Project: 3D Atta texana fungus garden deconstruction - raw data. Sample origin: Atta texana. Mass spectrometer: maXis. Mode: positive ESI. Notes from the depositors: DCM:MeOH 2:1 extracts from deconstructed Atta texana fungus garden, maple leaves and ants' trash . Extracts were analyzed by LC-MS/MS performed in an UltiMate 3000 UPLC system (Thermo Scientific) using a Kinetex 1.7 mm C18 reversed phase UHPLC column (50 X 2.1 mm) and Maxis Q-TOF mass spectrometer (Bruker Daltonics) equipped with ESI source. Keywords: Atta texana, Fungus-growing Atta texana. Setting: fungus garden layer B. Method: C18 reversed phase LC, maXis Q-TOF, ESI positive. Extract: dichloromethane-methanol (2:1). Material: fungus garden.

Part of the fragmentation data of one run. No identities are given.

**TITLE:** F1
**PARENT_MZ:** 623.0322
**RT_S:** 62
m/z;Height
289.9425;0.06
331.9507;0.11
351.9584;0.08
373.9622;0.05
393.9687;0.20
395.9634;0.04
413.9754;0.11
415.9720;0.13
455.9869;0.19
457.9826;0.05
475.9936;0.20
477.9884;0.34
478.9909;0.05
540.0057;0.99
541.0088;0.09
558.0162;0.33
559.0206;0.06
623.0325;1.00
//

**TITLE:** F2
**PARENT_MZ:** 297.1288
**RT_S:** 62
m/z;Height
109.0996;0.07
116.0658;0.07
120.0410;0.06
120.0812;0.09
123.0760;0.06
126.0962;0.06
133.0662;0.07
136.0697;0.14
146.0704;0.06
149.0958;0.08
164.0883;0.07
174.1565;0.06
175.1123;0.06
176.1163;0.09
179.0684;0.06
181.0837;0.07
186.0966;0.06
187.1120;0.08
192.1049;0.12
221.0609;0.06
227.0559;0.07
234.1096;0.10
239.0609;0.06
239.1027;0.06
257.0645;0.10
260.1658;0.07
279.1206;0.07
297.1315;1.00
//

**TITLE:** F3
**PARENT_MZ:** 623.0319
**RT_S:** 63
m/z;Height
269.9326;0.05
287.9463;0.06
289.9409;0.07
290.9264;0.04
291.9380;0.05
331.9533;0.12
333.9480;0.05
351.9596;0.10
353.9541;0.05
391.9736;0.04
393.9695;0.21
395.9660;0.05
413.9758;0.17
415.9721;0.16
455.9857;0.22
457.9814;0.06
475.9921;0.24
477.9881;0.43
478.9835;0.05
540.0059;1.00
541.0082;0.11
558.0159;0.33
623.0317;0.96
//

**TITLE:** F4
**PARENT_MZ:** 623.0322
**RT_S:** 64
m/z;Height
287.9458;0.04
289.9417;0.07
290.9264;0.04
291.9379;0.04
331.9525;0.13
351.9592;0.08
353.9549;0.05
393.9692;0.23
395.9630;0.04
413.9761;0.16
415.9713;0.14
455.9859;0.18
457.9827;0.07
475.9918;0.22
477.9883;0.44
478.9888;0.05
540.0057;1.00
541.0092;0.11
558.0165;0.34
623.0323;0.95
//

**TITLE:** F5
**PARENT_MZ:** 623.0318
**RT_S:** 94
m/z;Height
287.9476;0.04
289.9427;0.07
291.9373;0.05
329.9576;0.04
331.9525;0.12
333.9480;0.04
351.9589;0.10
353.9545;0.05
373.9620;0.04
393.9697;0.24
395.9630;0.04
413.9751;0.16
415.9711;0.14
455.9864;0.23
457.9827;0.07
475.9937;0.22
477.9889;0.37
540.0054;1.00
541.0107;0.13
558.0170;0.33
623.0324;0.89
//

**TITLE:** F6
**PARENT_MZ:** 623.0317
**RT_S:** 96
m/z;Height
269.9355;0.05
287.9472;0.04
289.9412;0.08
291.9368;0.04
331.9524;0.11
351.9590;0.09
353.9552;0.06
393.9695;0.26
395.9666;0.05
413.9761;0.16
415.9710;0.15
455.9881;0.20
457.9829;0.07
475.9927;0.25
477.9880;0.39
540.0052;1.00
541.0084;0.14
558.0155;0.35
559.0203;0.05
623.0323;0.96
//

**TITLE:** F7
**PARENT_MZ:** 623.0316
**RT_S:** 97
m/z;Height
269.9353;0.05
287.9456;0.05
289.9419;0.06
331.9527;0.12
351.9592;0.10
353.9542;0.05
393.9693;0.23
395.9671;0.04
413.9757;0.15
415.9723;0.14
455.9874;0.20
457.9833;0.06
475.9933;0.24
477.9890;0.38
540.0066;1.00
541.0104;0.11
558.0168;0.35
623.0326;0.92
//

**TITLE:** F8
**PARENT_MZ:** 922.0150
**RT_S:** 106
m/z;Height
291.0867;0.05
293.0975;0.04
297.1293;0.10
299.1486;0.05
299.1665;0.06
323.0215;0.04
394.1702;0.04
405.0534;0.04
589.1050;0.04
621.9906;0.04
622.0383;0.05
627.0828;0.06
702.0844;0.04
733.9972;0.04
922.0125;1.00
//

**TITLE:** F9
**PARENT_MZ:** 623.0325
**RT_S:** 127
m/z;Height
287.9454;0.04
289.9413;0.06
290.9250;0.04
291.9373;0.04
331.9523;0.10
351.9588;0.08
353.9553;0.05
393.9700;0.24
395.9662;0.04
413.9759;0.14
415.9706;0.13
455.9857;0.20
457.9822;0.07
475.9932;0.24
477.9881;0.38
478.9875;0.05
540.0060;1.00
541.0087;0.12
558.0160;0.34
623.0331;0.89
//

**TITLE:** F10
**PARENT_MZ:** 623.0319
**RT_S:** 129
m/z;Height
287.9471;0.05
289.9422;0.07
290.9247;0.04
331.9530;0.11
351.9583;0.08
353.9543;0.05
373.9615;0.04
393.9695;0.23
395.9655;0.05
413.9756;0.14
415.9714;0.12
455.9863;0.22
457.9822;0.06
475.9933;0.24
477.9885;0.39
478.9849;0.05
540.0056;1.00
541.0076;0.11
558.0164;0.33
623.0316;0.92
//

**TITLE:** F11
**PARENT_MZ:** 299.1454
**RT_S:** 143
m/z;Height
97.0611;0.04
99.0425;0.09
100.0677;0.04
105.0678;0.08
107.0404;0.05
108.0827;0.05
109.0984;0.07
110.0547;0.05
123.0809;0.05
135.0736;0.07
138.0669;0.04
145.0580;0.06
165.0470;0.07
173.0934;0.05
179.1023;0.07
180.0400;0.06
182.1299;0.05
189.0437;0.06
193.0864;0.07
207.1009;0.05
219.1384;0.05
249.0964;0.04
257.2483;0.14
281.1302;0.08
282.1399;0.04
297.1296;0.27
297.1648;0.05
299.1430;1.00
//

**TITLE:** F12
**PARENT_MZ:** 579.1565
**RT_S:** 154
m/z;Height
99.0402;0.05
209.0971;0.05
239.1221;0.06
265.0851;0.05
267.1094;0.04
273.0955;0.05
281.1060;0.07
281.1366;0.06
289.1125;0.05
293.1273;0.07
295.1099;0.09
297.1293;0.10
298.1314;0.12
299.1458;1.00
300.1457;0.14
301.0695;0.68
301.1536;0.11
303.0778;0.06
311.1022;0.06
311.1465;0.06
322.1523;0.05
323.1068;0.06
323.1421;0.15
327.0883;0.05
353.1203;0.07
363.1401;0.06
395.1653;0.05
440.1796;0.05
//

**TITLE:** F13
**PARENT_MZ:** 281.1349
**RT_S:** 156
m/z;Height
105.0649;0.21
108.0428;0.41
119.0799;0.10
120.0786;0.29
121.0579;0.11
122.0676;0.12
123.0744;0.12
124.0852;0.38
131.0828;0.17
137.0909;0.08
139.0726;0.14
142.0747;0.10
145.0982;0.11
156.0077;0.15
157.1073;0.09
163.0695;0.08
179.0420;0.08
189.0818;0.15
189.1328;0.09
201.0439;0.09
204.0405;0.41
205.1167;0.10
213.1153;0.12
217.1286;0.09
219.1379;0.11
223.0952;0.12
279.0909;0.15
281.1330;1.00
//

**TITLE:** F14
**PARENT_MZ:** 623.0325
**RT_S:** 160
m/z;Height
269.9352;0.04
287.9467;0.05
289.9416;0.07
290.9266;0.04
291.9356;0.04
311.9456;0.04
329.9580;0.05
331.9517;0.14
351.9584;0.09
353.9541;0.05
373.9625;0.04
393.9694;0.24
395.9635;0.05
413.9752;0.16
415.9725;0.15
455.9865;0.20
457.9824;0.08
475.9928;0.23
477.9887;0.41
478.9910;0.05
540.0059;1.00
541.0085;0.13
558.0170;0.38
559.0186;0.04
623.0309;0.96
//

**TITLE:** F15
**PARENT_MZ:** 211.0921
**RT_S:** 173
m/z;Height
97.0654;0.05
98.0563;0.05
105.0660;0.04
106.9798;0.06
109.0629;0.05
115.0564;0.04
121.1003;0.11
123.0774;0.09
124.0804;0.06
125.0781;0.04
126.0724;0.05
140.0500;0.11
141.1035;0.04
147.0796;0.04
147.1100;0.04
149.1000;0.05
154.0701;0.07
154.9902;0.06
167.0585;0.17
177.0246;0.04
184.0766;0.04
185.0687;1.00
205.0691;0.04
//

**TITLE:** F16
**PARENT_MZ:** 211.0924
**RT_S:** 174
m/z;Height
110.9944;0.04
115.0525;0.06
125.0687;0.09
140.0435;0.17
141.0953;0.04
149.0941;0.06
157.1016;0.04
167.0569;0.23
185.0686;1.00
186.0695;0.05
//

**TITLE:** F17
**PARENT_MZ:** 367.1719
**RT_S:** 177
m/z;Height
121.0618;0.08
133.0954;0.08
137.0563;0.10
145.0650;0.08
149.0944;0.09
153.0521;0.09
153.0886;0.10
159.1086;0.08
161.0945;0.09
167.1041;0.08
172.1246;0.08
173.0989;0.09
180.0847;0.08
189.1272;0.15
209.0948;0.10
213.1228;0.14
231.1381;0.09
241.1205;0.10
261.1324;0.08
277.1429;0.10
307.1515;0.10
321.1233;0.08
349.1633;0.08
350.1595;0.10
351.1779;0.08
365.1591;0.13
365.1981;0.13
367.1683;1.00
//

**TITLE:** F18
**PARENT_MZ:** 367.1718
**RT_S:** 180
m/z;Height
145.0982;0.10
149.0587;0.12
163.1057;0.11
165.0867;0.14
173.0940;0.08
177.1197;0.08
191.1029;0.10
215.1451;0.09
217.0846;0.11
220.1281;0.09
244.0924;0.10
245.1538;0.10
248.1249;0.13
251.1236;0.10
262.1489;0.17
273.1140;0.09
285.1366;0.09
290.1730;0.09
305.1357;0.08
321.1519;0.08
348.1368;0.09
348.1789;0.11
349.1584;0.15
349.1960;0.13
351.1750;0.18
365.1251;0.10
365.1649;0.24
367.1725;1.00
//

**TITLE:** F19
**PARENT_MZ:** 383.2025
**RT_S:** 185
m/z;Height
97.0611;0.11
111.0434;0.08
121.0602;0.08
139.0751;0.08
140.0653;0.06
151.0726;0.06
157.0705;0.06
161.0927;0.06
165.0843;0.06
171.0770;0.09
175.0719;0.07
177.0890;0.07
181.0809;0.06
193.1207;0.06
194.1117;0.06
195.0586;0.07
205.1179;0.05
223.0930;0.05
317.1753;0.07
321.1611;0.06
325.1590;0.11
349.1606;0.06
363.1810;0.06
365.1551;0.09
365.1920;0.15
367.1708;0.10
381.1860;1.00
383.2015;0.94
//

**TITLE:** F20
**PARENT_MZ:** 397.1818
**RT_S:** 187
m/z;Height
99.0397;0.10
101.0562;0.12
109.0982;0.09
120.0796;0.14
157.1022;0.08
161.0986;0.10
177.0886;0.07
177.1255;0.08
181.0860;0.10
187.1087;0.08
188.0670;0.11
201.0909;0.10
201.1235;0.09
205.0833;0.07
219.1002;0.09
223.0939;0.07
226.0708;0.08
233.1229;0.07
239.1398;0.09
249.1118;0.08
253.1207;0.07
267.1371;0.08
351.1693;0.12
377.1568;0.08
379.1700;0.38
380.1749;0.16
395.1695;0.68
397.1837;1.00
//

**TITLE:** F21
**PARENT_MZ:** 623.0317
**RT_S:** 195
m/z;Height
269.9336;0.05
287.9459;0.04
289.9404;0.06
331.9522;0.13
333.9478;0.05
351.9590;0.09
393.9689;0.22
395.9652;0.05
413.9737;0.13
415.9712;0.14
455.9859;0.20
457.9828;0.06
475.9921;0.25
477.9878;0.40
478.9878;0.04
540.0046;1.00
541.0062;0.12
558.0153;0.32
559.0182;0.04
623.0313;0.92
//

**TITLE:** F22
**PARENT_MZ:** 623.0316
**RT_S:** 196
m/z;Height
287.9455;0.05
289.9413;0.08
291.9349;0.04
331.9517;0.11
351.9585;0.11
353.9527;0.05
393.9691;0.23
413.9749;0.15
415.9721;0.13
455.9870;0.19
457.9821;0.06
475.9928;0.23
477.9885;0.38
478.9872;0.05
540.0047;1.00
541.0070;0.11
558.0151;0.32
559.0223;0.05
623.0305;0.93
//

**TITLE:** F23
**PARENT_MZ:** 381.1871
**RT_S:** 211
m/z;Height
97.0621;0.06
123.0801;0.12
125.0583;0.10
135.0800;0.06
135.1157;0.07
147.0817;0.06
149.0902;0.05
155.0712;0.05
165.0854;0.06
171.1189;0.06
173.1299;0.07
179.0630;0.06
179.1002;0.09
185.1297;0.06
205.0852;0.06
209.0984;0.05
217.1238;0.07
225.1570;0.10
229.1166;0.06
257.1523;0.08
261.1100;0.06
269.1507;0.10
347.1567;0.07
361.1526;0.06
362.1537;0.10
365.2085;0.09
379.1686;0.64
381.1853;1.00
//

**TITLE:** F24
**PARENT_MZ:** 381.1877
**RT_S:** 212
m/z;Height
107.0818;0.13
111.0767;0.09
119.0480;0.09
123.0419;0.10
123.0758;0.13
135.0785;0.11
137.0918;0.12
155.0632;0.08
179.0651;0.12
181.0930;0.10
183.1178;0.14
191.1057;0.17
199.1104;0.10
205.1351;0.09
207.1020;0.10
211.1597;0.11
223.1500;0.10
247.1297;0.09
255.1333;0.09
275.0743;0.11
281.1516;0.10
317.1752;0.09
321.2396;0.20
335.1811;0.08
363.1732;0.09
365.1916;0.09
379.1698;1.00
381.1842;0.97
//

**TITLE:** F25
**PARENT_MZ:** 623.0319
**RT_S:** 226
m/z;Height
269.9363;0.05
287.9465;0.05
289.9412;0.06
291.9357;0.05
329.9579;0.05
331.9534;0.12
333.9501;0.04
351.9579;0.08
373.9614;0.04
393.9698;0.24
395.9668;0.04
413.9762;0.13
415.9731;0.16
455.9877;0.19
457.9811;0.07
475.9923;0.24
477.9901;0.37
478.9913;0.05
540.0066;1.00
541.0110;0.10
558.0182;0.33
559.0192;0.04
623.0334;0.92
//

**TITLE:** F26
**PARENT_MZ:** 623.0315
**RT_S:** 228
m/z;Height
269.9362;0.05
287.9465;0.05
289.9414;0.08
331.9526;0.13
333.9474;0.04
351.9586;0.08
393.9685;0.22
395.9657;0.05
413.9748;0.14
415.9721;0.14
455.9850;0.22
457.9841;0.06
475.9935;0.21
477.9880;0.40
478.9866;0.05
540.0051;1.00
541.0090;0.10
558.0157;0.35
559.0196;0.05
623.0312;0.91
//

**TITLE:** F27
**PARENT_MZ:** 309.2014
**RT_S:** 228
m/z;Height
107.0853;0.08
109.0601;0.04
119.0810;0.06
121.0938;0.06
128.0502;0.03
135.1193;0.04
145.1003;0.10
149.0960;0.07
161.0940;0.03
170.1055;0.04
175.1465;0.07
177.0914;0.05
177.1283;0.04
179.0732;0.05
183.1151;0.05
187.1096;0.05
197.1311;0.04
199.1486;0.04
200.1072;0.04
203.1731;0.07
208.0280;0.04
210.1134;0.04
217.0865;0.03
221.0851;0.05
228.0962;0.03
233.1547;0.03
292.1912;0.03
309.2012;1.00
//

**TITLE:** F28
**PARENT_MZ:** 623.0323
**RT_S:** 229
m/z;Height
287.9455;0.05
289.9412;0.07
290.9243;0.05
291.9374;0.05
329.9566;0.05
331.9525;0.11
351.9584;0.10
352.9436;0.04
353.9547;0.05
373.9599;0.05
393.9691;0.22
395.9662;0.04
413.9753;0.17
415.9709;0.14
455.9856;0.22
457.9804;0.06
475.9912;0.25
477.9879;0.40
478.9882;0.04
540.0045;1.00
541.0057;0.12
558.0159;0.36
559.0181;0.04
623.0316;0.93
//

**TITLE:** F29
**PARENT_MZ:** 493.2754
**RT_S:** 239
m/z;Height
107.0814;0.22
109.0987;0.22
121.0977;0.21
137.1292;0.23
145.0968;0.14
147.1152;0.20
149.0966;0.18
159.1164;0.13
161.1346;0.14
175.1073;0.16
177.1280;0.14
183.1132;0.17
187.1103;0.14
187.1436;0.15
189.1240;0.14
191.1011;0.19
195.1168;0.21
197.1257;0.17
229.1196;0.19
231.1377;0.22
261.1510;0.13
413.2716;0.13
429.2992;0.12
475.2256;0.13
475.2657;0.18
491.1848;0.13
491.2591;0.34
493.2693;1.00
//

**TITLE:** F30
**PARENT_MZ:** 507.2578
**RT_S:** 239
m/z;Height
109.0980;0.12
119.0812;0.15
123.1145;0.13
147.0799;0.14
147.1128;0.10
149.0905;0.10
157.0972;0.10
159.1126;0.13
161.1299;0.17
185.1331;0.18
189.1186;0.10
193.1210;0.22
199.1107;0.14
199.1444;0.13
200.1507;0.13
207.1001;0.14
211.1132;0.12
227.1363;0.12
231.1366;0.12
251.1223;0.13
251.1717;0.12
259.1301;0.19
269.1496;0.16
407.2033;0.10
491.2883;0.16
505.2424;0.30
505.3244;0.12
507.2526;1.00
//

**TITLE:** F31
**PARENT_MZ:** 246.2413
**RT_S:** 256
m/z;Height
95.0809;0.14
105.0658;0.04
106.0818;0.10
107.0864;0.05
114.0888;0.05
120.0784;0.12
124.0811;0.12
125.0943;0.06
131.0822;0.05
134.1030;0.05
141.0147;0.05
148.0858;0.06
149.0528;0.05
154.0704;0.08
163.0874;0.05
165.1073;0.06
169.1149;0.05
171.0496;0.04
174.1412;0.05
184.1999;0.07
200.1567;0.05
202.2191;0.13
219.0330;0.04
228.2279;0.30
235.0599;0.05
236.9342;0.05
244.2013;0.05
246.2398;1.00
//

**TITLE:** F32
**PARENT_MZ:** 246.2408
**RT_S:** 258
m/z;Height
105.0706;0.08
106.0809;0.06
109.0665;0.06
125.0899;0.06
129.0712;0.06
145.0969;0.09
154.0680;0.09
157.0980;0.07
158.0790;0.06
165.1091;0.05
170.1852;0.05
181.0940;0.05
182.0608;0.06
189.1203;0.05
201.1233;0.05
203.2203;0.05
210.2171;0.05
213.0775;0.07
228.1092;0.06
228.2277;0.16
229.2370;0.06
230.2383;0.04
231.0889;0.05
244.2061;0.05
246.2398;1.00
//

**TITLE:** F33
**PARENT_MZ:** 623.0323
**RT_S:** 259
m/z;Height
269.9339;0.05
287.9446;0.04
289.9408;0.08
331.9529;0.12
351.9590;0.09
353.9542;0.04
373.9626;0.04
393.9696;0.26
413.9754;0.15
415.9714;0.12
455.9855;0.18
457.9815;0.07
475.9929;0.23
477.9882;0.38
478.9876;0.04
540.0056;1.00
541.0074;0.11
558.0159;0.34
623.0308;0.92
//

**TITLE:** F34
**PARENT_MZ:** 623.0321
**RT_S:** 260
m/z;Height
287.9455;0.04
289.9421;0.07
290.9265;0.05
291.9381;0.05
329.9570;0.05
331.9525;0.13
351.9594;0.09
353.9535;0.05
373.9615;0.05
393.9698;0.22
413.9754;0.16
415.9709;0.13
455.9868;0.19
457.9830;0.06
475.9924;0.23
477.9886;0.39
540.0052;1.00
541.0076;0.13
558.0162;0.37
559.0170;0.05
623.0320;0.97
//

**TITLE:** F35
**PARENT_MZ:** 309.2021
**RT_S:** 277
m/z;Height
105.0665;0.16
107.0861;0.05
109.0984;0.14
117.0644;0.06
121.0973;0.13
135.0784;0.08
135.1127;0.07
139.1082;0.06
143.0829;0.09
145.0963;0.06
150.9632;0.05
152.0441;0.06
158.0954;0.06
160.1193;0.05
177.1626;0.07
185.0784;0.06
188.9756;0.08
210.1362;0.06
222.0817;0.06
233.0830;0.06
243.0602;0.06
249.0475;0.05
250.1955;0.07
256.1390;0.05
263.2317;0.07
271.2379;0.05
307.2128;0.06
309.2014;1.00
//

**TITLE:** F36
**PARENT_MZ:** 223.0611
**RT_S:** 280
m/z;Height
101.9408;0.19
105.0725;0.22
107.0858;0.30
120.0822;0.30
141.9265;0.19
149.0896;0.38
169.0284;0.56
190.9903;0.22
199.0055;0.24
207.0288;1.00
209.0104;0.55
211.0616;0.20
215.0542;0.19
//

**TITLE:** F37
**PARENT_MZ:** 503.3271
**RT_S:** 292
m/z;Height
107.0807;0.10
111.0784;0.12
133.0995;0.23
135.1144;0.08
157.0995;0.18
175.1070;0.09
183.1141;0.09
187.1458;0.09
189.1272;0.09
189.1606;0.15
198.1313;0.09
201.1235;0.09
201.1695;0.09
203.1784;0.16
204.1089;0.08
213.1258;0.08
215.1436;0.09
215.1793;0.11
229.1204;0.18
231.1414;0.09
235.1591;0.21
439.2785;0.10
467.3091;0.09
485.2904;0.10
485.3273;0.10
501.3171;0.18
501.3473;0.12
503.3316;1.00
//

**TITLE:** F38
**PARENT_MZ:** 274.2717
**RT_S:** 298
m/z;Height
105.0730;0.07
106.0832;0.10
108.9895;0.06
125.0546;0.07
135.1153;0.08
155.0712;0.05
156.0744;0.05
161.0806;0.07
162.1153;0.06
164.1069;0.06
165.0271;0.05
179.0830;0.06
189.1214;0.07
200.9950;0.05
207.1285;0.05
208.9043;0.05
209.9439;0.07
213.2337;0.08
230.2385;0.12
239.0747;0.06
256.2441;0.17
257.2413;0.06
274.2687;1.00
//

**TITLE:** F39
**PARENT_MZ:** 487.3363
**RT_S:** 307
m/z;Height
105.0675;0.23
107.0820;0.24
109.0973;0.23
137.0574;0.27
145.0990;0.26
155.1406;1.00
157.0991;0.25
161.1288;0.28
163.1461;0.27
165.0867;0.22
173.1298;0.23
183.1128;0.36
185.1307;0.23
189.1610;0.43
199.1434;0.29
201.1252;0.43
203.1759;0.23
209.0946;0.55
209.1284;0.28
211.1086;0.31
219.1317;0.25
227.1042;0.34
229.1218;0.30
287.2351;0.27
405.2767;0.50
424.2860;0.23
451.2867;0.23
469.3025;0.26
//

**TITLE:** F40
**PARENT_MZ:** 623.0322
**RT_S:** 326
m/z;Height
287.9460;0.05
289.9415;0.07
290.9257;0.04
331.9518;0.12
351.9592;0.10
353.9543;0.04
373.9639;0.05
393.9690;0.23
395.9681;0.05
413.9755;0.14
415.9711;0.15
455.9884;0.18
457.9839;0.06
475.9930;0.23
477.9896;0.35
540.0067;1.00
541.0101;0.13
558.0180;0.34
559.0197;0.05
623.0329;0.90
//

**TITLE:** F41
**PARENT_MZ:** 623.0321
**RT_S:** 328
m/z;Height
269.9364;0.04
287.9456;0.05
289.9412;0.06
291.9381;0.04
331.9525;0.12
351.9593;0.07
393.9695;0.20
395.9663;0.04
413.9753;0.12
415.9718;0.13
455.9862;0.17
457.9827;0.06
475.9915;0.19
477.9890;0.35
478.9866;0.04
540.0056;0.94
541.0082;0.11
558.0153;0.31
623.0320;1.00
//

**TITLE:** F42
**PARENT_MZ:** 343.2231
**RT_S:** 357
m/z;Height
112.9979;0.05
123.1120;0.05
133.0588;0.06
139.0778;0.07
155.1069;0.08
159.0496;0.05
160.1188;0.06
191.0700;0.04
212.1553;0.05
219.1680;0.05
223.1133;0.05
244.1159;0.06
271.2022;0.10
283.2464;0.05
343.2211;1.00
//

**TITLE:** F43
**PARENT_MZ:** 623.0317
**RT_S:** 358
m/z;Height
287.9452;0.04
289.9418;0.07
329.9579;0.04
331.9531;0.08
333.9489;0.04
351.9572;0.07
393.9694;0.22
413.9752;0.13
415.9713;0.15
455.9854;0.19
457.9820;0.06
475.9935;0.23
477.9890;0.35
478.9864;0.04
540.0058;1.00
541.0070;0.10
558.0148;0.32
623.0312;0.85
//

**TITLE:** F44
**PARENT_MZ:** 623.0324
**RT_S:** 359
m/z;Height
287.9461;0.05
289.9415;0.07
291.9370;0.04
331.9520;0.11
351.9596;0.08
373.9640;0.05
393.9689;0.21
395.9664;0.04
413.9763;0.15
415.9702;0.15
455.9866;0.19
457.9842;0.06
475.9931;0.24
477.9879;0.37
478.9907;0.04
540.0060;1.00
541.0079;0.12
558.0154;0.29
623.0320;0.87
//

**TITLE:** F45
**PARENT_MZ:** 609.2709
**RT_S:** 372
m/z;Height
161.1267;0.02
180.0946;0.02
317.2051;0.61
318.2125;0.11
445.1985;0.04
446.2036;0.04
447.2095;0.03
476.2252;0.03
477.2298;0.03
478.2364;0.03
489.2325;0.03
519.2332;0.09
520.2427;0.03
521.2337;0.03
522.2272;0.03
549.2459;0.13
550.2534;0.10
551.2348;0.04
579.2593;0.15
580.2646;0.07
581.2652;0.03
591.2667;0.05
609.2692;1.00
//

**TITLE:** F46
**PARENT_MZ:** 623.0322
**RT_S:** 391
m/z;Height
204.9715;0.04
269.9359;0.05
287.9482;0.05
289.9432;0.07
291.9372;0.05
329.9555;0.05
331.9525;0.13
351.9580;0.07
353.9536;0.05
373.9616;0.04
393.9696;0.23
395.9638;0.04
413.9760;0.15
415.9713;0.14
455.9868;0.23
457.9807;0.06
475.9928;0.25
477.9886;0.38
478.9885;0.05
540.0052;1.00
541.0081;0.12
558.0166;0.33
559.0253;0.05
623.0318;0.92
//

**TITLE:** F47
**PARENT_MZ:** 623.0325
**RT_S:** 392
m/z;Height
287.9480;0.05
289.9430;0.08
290.9275;0.04
331.9521;0.13
351.9597;0.09
353.9545;0.07
393.9698;0.23
413.9753;0.17
415.9718;0.15
455.9857;0.21
457.9846;0.08
475.9930;0.24
477.9885;0.40
478.9856;0.04
540.0054;1.00
541.0091;0.11
558.0156;0.33
623.0313;0.99
//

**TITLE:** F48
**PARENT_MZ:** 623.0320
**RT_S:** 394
m/z;Height
274.9286;0.04
287.9453;0.05
289.9407;0.08
329.9568;0.05
331.9521;0.13
351.9595;0.10
391.9731;0.04
393.9704;0.21
395.9664;0.05
413.9774;0.13
415.9725;0.13
455.9865;0.22
457.9837;0.07
475.9931;0.24
477.9883;0.41
478.9815;0.06
540.0055;1.00
541.0095;0.13
558.0163;0.31
559.0175;0.06
623.0318;0.89
//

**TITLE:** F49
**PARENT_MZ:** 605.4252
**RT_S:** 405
m/z;Height
107.0872;0.04
115.9539;0.04
125.0935;0.04
139.0717;0.05
141.0697;0.06
149.1350;0.04
155.0792;0.04
161.1261;0.04
167.0665;0.04
179.0795;0.04
184.0399;0.04
185.0939;0.04
190.1061;0.04
202.0556;0.05
227.1776;0.04
251.1763;0.03
289.1823;0.04
298.1773;0.04
325.0751;0.05
337.2331;0.08
344.0867;0.04
481.2755;0.04
540.3635;0.04
549.2056;0.04
587.4048;0.04
591.2235;0.05
603.4220;0.10
605.4203;1.00
//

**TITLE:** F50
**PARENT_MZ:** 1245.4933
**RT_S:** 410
m/z;Height
95.0445;0.04
343.2027;0.05
346.1135;0.04
605.2327;0.14
606.2435;0.09
609.2646;0.05
610.2684;0.04
623.2521;1.00
624.2526;0.42
625.2578;0.09
//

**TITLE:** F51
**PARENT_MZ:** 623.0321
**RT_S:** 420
m/z;Height
289.9415;0.07
331.9529;0.09
351.9585;0.07
353.9553;0.06
393.9694;0.17
413.9747;0.13
415.9716;0.12
455.9861;0.18
457.9819;0.07
465.2265;0.07
475.9928;0.20
477.9873;0.35
501.2286;0.14
502.2317;0.07
503.2464;0.09
520.2704;0.09
530.2528;0.17
531.2542;0.06
537.2742;0.08
540.0053;1.00
541.0082;0.12
546.2474;0.20
547.2551;0.22
548.2559;0.07
558.0144;0.31
606.2709;0.63
607.2708;0.23
623.0312;0.94
//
